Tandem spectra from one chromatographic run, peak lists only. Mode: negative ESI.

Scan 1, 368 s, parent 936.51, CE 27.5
- 685.14=100
- 906.26=27
- 905.52=25
- 686.22=20
- 505.32=12
- 926.85=12
- 927.61=12
- 687.26=6
- 872.69=5
- 667.36=5
- 914.97=5
- 907.08=4
- 487.26=3
- 866.11=3
- 867.36=3
- 586.43=2
- 915.86=2
- 835.16=2

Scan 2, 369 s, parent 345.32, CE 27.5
- 313.31=100
- 314.25=20
- 331.22=5
- 332.32=1

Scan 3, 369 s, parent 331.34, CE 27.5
- 313.30=100
- 314.29=22
- 331.23=5

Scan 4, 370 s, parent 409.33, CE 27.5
- 335.25=100
- 336.36=25
- 391.26=23
- 392.22=5
- 352.30=5
- 349.30=4
- 394.44=3
- 350.33=1
- 353.26=1

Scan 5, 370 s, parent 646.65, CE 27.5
- 627.59=100
- 616.67=78
- 390.44=69
- 628.58=51
- 365.40=36
- 364.54=31
- 614.66=30
- 392.42=30
- 617.64=30
- 629.64=23
- 615.67=20
- 391.50=18
- 366.41=18
- 367.51=15
- 263.15=15
- 598.71=13
- 406.34=13
- 347.35=9

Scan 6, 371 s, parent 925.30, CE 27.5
- 837.24=100
- 663.28=29
- 838.19=16
- 903.74=9
- 664.21=8
- 487.14=8
- 863.70=4
- 494.35=4
- 894.28=2
- 665.29=2
- 916.22=1
- 848.62=1
- 806.93=1
- 862.77=1
- 488.24=1
- 406.30=1

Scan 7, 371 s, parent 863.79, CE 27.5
- 741.75=100
- 715.60=57
- 742.61=45
- 540.18=38
- 800.67=35
- 701.60=31
- 785.66=26
- 716.46=21
- 823.63=21
- 741.07=19
- 801.47=18
- 714.93=18
- 708.37=17
- 826.71=15
- 845.56=13
- 690.34=10
- 822.22=10
- 854.59=9

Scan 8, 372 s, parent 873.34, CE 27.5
- 741.66=100
- 726.64=7
- 710.47=6
- 811.70=5
- 711.38=3
- 812.75=2
- 797.80=1
- 810.58=1
- 855.75=1
- 751.63=1
- 853.99=1

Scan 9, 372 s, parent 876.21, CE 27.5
- 727.75=100
- 742.68=69
- 728.62=48
- 743.71=31
- 726.94=26
- 741.81=22
- 753.60=15
- 754.62=12
- 744.64=9
- 812.71=9
- 739.54=8
- 798.69=7
- 714.65=6
- 713.62=5
- 813.70=5
- 740.74=4
- 799.75=3
- 355.24=3

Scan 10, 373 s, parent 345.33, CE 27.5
- 313.35=100
- 314.32=13
- 331.33=3

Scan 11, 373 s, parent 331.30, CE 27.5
- 313.33=100
- 314.26=26
- 331.31=5

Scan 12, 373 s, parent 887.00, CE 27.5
- 765.52=100
- 738.63=92
- 826.67=70
- 824.65=62
- 764.51=56
- 823.70=43
- 739.58=43
- 886.62=28
- 809.50=27
- 825.77=26
- 579.38=24
- 328.99=22
- 417.31=20
- 827.70=15
- 355.23=14
- 281.24=13
- 766.59=12
- 418.18=11

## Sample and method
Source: Rattus norvegicus
Mass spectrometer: Thermo Q Exactive Orbitrap
Method: negative mode, reversed phase C18-PFP
Material: brain tissue
This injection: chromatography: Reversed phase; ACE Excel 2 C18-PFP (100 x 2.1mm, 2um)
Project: Cocaine administration and withdrawal
Repository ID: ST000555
